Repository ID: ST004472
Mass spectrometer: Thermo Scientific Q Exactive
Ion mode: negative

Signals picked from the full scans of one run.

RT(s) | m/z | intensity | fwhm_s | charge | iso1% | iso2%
909 | 662.008 | 7.3e5 | 2 | - | - | -
909 | 908.018 | 4.3e5 | 6 | - | - | -
909 | 364.978 | 3.1e5 | 2 | - | - | -
909 | 532.982 | 1.6e5 | 5 | - | - | -
909 | 577.548 | 1.5e5 | 23 | - | - | -
909 | 550.616 | 7.9e5 | 7 | - | - | -
909 | 867.017 | 6.1e5 | 2 | - | - | -
909 | 417.321 | 3.5e5 | 2 | - | - | -
909 | 961.504 | 2.0e5 | 7 | - | - | -
909 | 633.494 | 1.8e5 | 3 | - | - | -
909 | 591.990 | 7.3e5 | 2 | - | - | -
909 | 826.516 | 4.6e5 | 2 | - | - | -
909 | 714.424 | 3.8e5 | 6 | - | - | -
909 | 691.185 | 3.1e5 | 2 | - | - | -
909 | 796.319 | 1.4e5 | 5 | - | - | -
909 | 85.595 | 1.2e5 | 6 | - | - | -
910 | 744.012 | 7.5e5 | 4 | - | - | -
910 | 728.020 | 5.9e5 | 3 | - | - | -
910 | 292.003 | 3.7e5 | 4 | - | - | -
910 | 141.124 | 1.6e5 | 26 | - | - | -
910 | 703.512 | 1.7e5 | 7 | - | - | -
910 | 769.524 | 1.6e5 | 6 | - | - | -
910 | 563.514 | 1.1e5 | 2 | - | - | -
910 | 903.506 | 5.3e5 | 1 | - | - | -
910 | 741.004 | 4.7e5 | 7 | - | - | -
910 | 785.514 | 3.3e5 | 2 | - | - | -
910 | 116.928 | 3.1e5 | 2 | - | - | -
910 | 783.024 | 1.4e5 | 4 | - | - | -
910 | 82.003 | 6.5e5 | 2 | - | - | -
910 | 726.976 | 5.7e5 | 2 | - | - | -
910 | 605.015 | 1.6e5 | 2 | - | - | -
910 | 101.024 | 1.5e5 | 3 | - | - | -
911 | 703.011 | 6.7e5 | 2 | - | - | -
911 | 616.496 | 5.7e5 | 2 | - | - | -
911 | 791.980 | 4.2e5 | 1 | - | - | -
911 | 862.504 | 4.0e5 | 5 | - | - | -
911 | 949.018 | 4.0e5 | 3 | - | - | -
911 | 744.514 | 3.0e5 | 2 | - | - | -
911 | 635.013 | 7.3e5 | 8 | - | - | -
911 | 908.517 | 3.8e5 | 1 | - | - | -
911 | 621.008 | 3.6e5 | 4 | - | - | -
911 | 921.547 | 3.0e5 | 2 | - | - | -
911 | 986.009 | 9.1e5 | 29 | - | - | -
911 | 633.534 | 4.8e5 | 7 | - | - | -
911 | 318.068 | 1.4e5 | 3 | - | - | -
912 | 851.525 | 3.2e5 | 2 | - | - | -
912 | 798.544 | 3.2e5 | 2 | - | - | -
912 | 576.998 | 2.9e5 | 5 | - | - | -
912 | 674.495 | 1.7e5 | 2 | - | - | -
913 | 307.997 | 3.6e5 | 2 | - | - | -
913 | 776.006 | 3.6e5 | 4 | - | - | -
913 | 810.524 | 3.5e5 | 2 | - | - | -
913 | 209.999 | 3.4e5 | 11 | - | - | -
913 | 715.643 | 3.0e5 | 8 | - | - | -
913 | 717.015 | 1.6e5 | 5 | - | - | -
913 | 504.995 | 1.5e5 | 2 | - | - | -
913 | 308.031 | 6.0e5 | 53 | - | - | -
913 | 662.009 | 5.1e5 | 2 | - | - | -
913 | 838.502 | 4.4e5 | 7 | - | - | -
913 | 472.003 | 1.2e5 | 3 | - | - | -
913 | 603.972 | 5.2e5 | 6 | - | - | -
913 | 977.019 | 4.5e5 | 1 | - | - | -
913 | 726.977 | 4.1e5 | 4 | - | - | -
913 | 791.981 | 3.1e5 | 2 | - | - | -
913 | 764.026 | 3.0e5 | 3 | - | - | -
913 | 899.009 | 2.7e5 | 2 | - | - | -
913 | 728.521 | 1.4e5 | 2 | - | - | -
913 | 653.002 | 1.2e5 | 2 | - | - | -
913 | 141.966 | 5.6e5 | 7 | - | - | -
913 | 887.029 | 4.8e5 | 2 | - | - | -
913 | 844.962 | 3.8e5 | 6 | - | - | -
913 | 732.014 | 3.7e5 | 4 | - | - | -
913 | 621.007 | 2.8e5 | 2 | - | - | -
913 | 873.983 | 2.8e5 | 5 | - | - | -
913 | 846.029 | 2.8e5 | 3 | - | - | -
913 | 860.994 | 2.5e5 | 6 | - | - | -
914 | 810.023 | 6.9e5 | 3 | - | - | -
914 | 389.290 | 6.6e5 | 35 | - | - | -
914 | 739.500 | 6.1e5 | 3 | - | - | -
914 | 144.024 | 5.2e5 | 5 | - | - | -
914 | 805.027 | 4.3e5 | 1 | - | - | -
914 | 632.531 | 3.6e5 | 3 | - | - | -
914 | 723.025 | 3.0e5 | 2 | - | - | -
914 | 867.517 | 3.0e5 | 2 | - | - | -
914 | 890.982 | 2.8e5 | 4 | - | - | -
914 | 714.432 | 2.5e5 | 3 | - | - | -
914 | 744.513 | 2.1e5 | 3 | - | - | -
914 | 850.484 | 1.8e5 | 4 | - | - | -
914 | 863.006 | 1.5e5 | 3 | - | - | -
914 | 698.498 | 6.9e5 | 3 | - | - | -
914 | 404.003 | 6.1e5 | 5 | - | - | -
914 | 568.009 | 5.9e5 | 5 | - | - | -
914 | 486.005 | 5.6e5 | 5 | - | - | -
914 | 685.974 | 5.5e5 | 4 | - | - | -
914 | 411.990 | 4.6e5 | 12 | - | - | -
914 | 404.997 | 4.6e5 | 1 | - | - | -
914 | 650.012 | 4.3e5 | 4 | 1 | 33 | -
914 | 832.981 | 3.8e5 | 2 | - | - | -
914 | 817.008 | 3.6e5 | 2 | - | - | -
914 | 836.977 | 3.0e5 | 6 | - | - | -
914 | 928.029 | 2.8e5 | 3 | - | - | -
914 | 446.979 | 1.5e5 | 2 | - | - | -
914 | 82.003 | 5.8e5 | 3 | - | - | -
914 | 569.004 | 3.1e5 | 5 | - | - | -
915 | 645.474 | 3.2e5 | 3 | - | - | -
915 | 592.028 | 3.1e5 | 2 | - | - | -
915 | 155.032 | 2.8e5 | 8 | - | - | -
915 | 594.989 | 2.8e5 | 3 | - | - | -
915 | 858.009 | 2.6e5 | 4 | - | - | -
915 | 374.004 | 2.6e5 | 4 | - | - | -
915 | 657.497 | 5.6e5 | 6 | - | - | -
915 | 575.494 | 5.0e5 | 6 | - | - | -
915 | 895.017 | 4.7e5 | 5 | - | - | -
915 | 709.978 | 4.3e5 | 5 | - | - | -
915 | 551.440 | 4.1e5 | 2 | - | - | -
915 | 754.973 | 4.0e5 | 5 | - | - | -
915 | 735.005 | 3.4e5 | 3 | - | - | -
915 | 705.984 | 2.5e5 | 2 | - | - | -
915 | 828.987 | 1.4e5 | 2 | - | - | -
915 | 746.985 | 1.3e5 | 4 | - | - | -
915 | 533.991 | 7.7e5 | 5 | - | - | -
915 | 633.536 | 2.8e5 | 2 | - | - | -
915 | 171.139 | 2.3e5 | 2 | - | - | -
915 | 833.482 | 1.4e5 | 3 | - | - | -
915 | 891.484 | 1.1e5 | 3 | - | - | -
916 | 347.020 | 3.7e5 | 6 | - | - | -
916 | 750.979 | 3.6e5 | 4 | - | - | -
916 | 586.974 | 3.3e5 | 2 | - | - | -
916 | 582.980 | 2.7e5 | 2 | - | - | -
916 | 388.272 | 1.1e5 | 2 | - | - | -
916 | 386.789 | 7.0e5 | 5 | - | - | -
916 | 510.024 | 6.8e5 | 16 | - | - | -
916 | 313.104 | 4.5e5 | 4 | - | - | -
916 | 590.966 | 4.1e5 | 4 | - | - | -
916 | 322.000 | 3.9e5 | 5 | - | - | -
916 | 158.989 | 3.8e5 | 40 | - | - | -
916 | 664.983 | 3.3e5 | 3 | - | - | -
916 | 322.995 | 3.1e5 | 3 | - | - | -
916 | 512.985 | 2.3e5 | 4 | - | - | -
916 | 674.494 | 2.2e5 | 2 | - | - | -
916 | 727.475 | 1.1e5 | 3 | - | - | -
916 | 672.969 | 4.7e5 | 6 | - | - | -
917 | 534.492 | 3.6e5 | 2 | - | - | -
917 | 562.971 | 3.2e5 | 2 | - | - | -
917 | 553.987 | 2.7e5 | 2 | - | - | -
917 | 115.076 | 2.5e5 | 3 | - | - | -
917 | 550.624 | 2.1e5 | 4 | - | - | -
917 | 779.961 | 2.0e5 | 2 | - | - | -
917 | 360.989 | 6.5e5 | 10 | - | - | -
917 | 265.016 | 2.5e5 | 3 | - | - | -
917 | 471.008 | 1.1e5 | 4 | - | - | -
917 | 122.022 | 5.6e5 | 15 | - | - | -
917 | 632.951 | 5.5e5 | 4 | - | - | -
917 | 635.990 | 1.8e5 | 3 | - | - | -
917 | 82.003 | 4.9e5 | 5 | - | - | -
917 | 778.990 | 4.1e5 | 7 | - | - | -
917 | 442.992 | 4.1e5 | 8 | - | - | -
917 | 627.975 | 3.9e5 | 4 | - | - | -
917 | 668.976 | 3.7e5 | 5 | - | - | -
917 | 545.971 | 2.5e5 | 3 | - | - | -
917 | 412.992 | 1.7e5 | 5 | - | - | -
918 | 614.985 | 6.2e5 | 7 | - | - | -
918 | 762.961 | 3.2e5 | 5 | - | - | -
918 | 524.995 | 2.5e5 | 5 | - | - | -
918 | 521.969 | 2.0e5 | 1 | - | - | -
918 | 611.972 | 1.8e5 | 3 | - | - | -
918 | 696.988 | 5.1e5 | 7 | - | - | -
918 | 329.987 | 2.2e5 | 11 | - | - | -
918 | 616.994 | 2.2e5 | 1 | - | - | -
918 | 305.188 | 6.8e5 | 5 | - | - | -
918 | 387.263 | 4.0e5 | 3 | - | - | -
918 | 468.945 | 4.0e5 | 9 | - | - | -
918 | 658.975 | 2.6e5 | 4 | - | - | -
918 | 179.976 | 2.2e5 | 2 | - | - | -
918 | 100.009 | 1.8e5 | 1 | - | - | -
919 | 261.979 | 2.3e5 | 17 | - | - | -
919 | 390.294 | 1.6e5 | 5 | - | - | -
919 | 508.963 | 2.2e5 | 5 | - | - | -
919 | 97.026 | 1.5e5 | 6 | - | - | -
919 | 472.003 | 1.4e5 | 4 | - | - | -
919 | 143.070 | 1.3e5 | 2 | - | - | -
919 | 532.982 | 5.3e5 | 9 | - | - | -
919 | 375.178 | 2.1e5 | 9 | - | - | -
920 | 182.012 | 4.5e5 | 15 | - | - | -
920 | 318.068 | 2.6e5 | 4 | - | - | -
920 | 242.965 | 2.6e5 | 15 | - | - | -
920 | 426.960 | 2.0e5 | 4 | - | - | -
920 | 92.034 | 1.6e5 | 73 | - | - | -
920 | 340.050 | 1.6e5 | 4 | - | - | -
920 | 549.951 | 1.6e5 | 11 | - | - | -
920 | 155.032 | 1.5e5 | 3 | - | - | -
920 | 181.087 | 1.3e5 | 11 | - | - | -
920 | 345.221 | 1.3e5 | 5 | - | - | -
920 | 374.004 | 1.2e5 | 3 | - | - | -
920 | 217.011 | 1.2e5 | 4 | - | - | -
920 | 471.007 | 1.2e5 | 3 | - | - | -
920 | 450.979 | 4.5e5 | 11 | - | - | -
920 | 225.994 | 3.6e5 | 7 | - | - | -
920 | 87.045 | 1.9e5 | 6 | - | - | -
920 | 96.939 | 1.7e5 | 7 | - | - | -
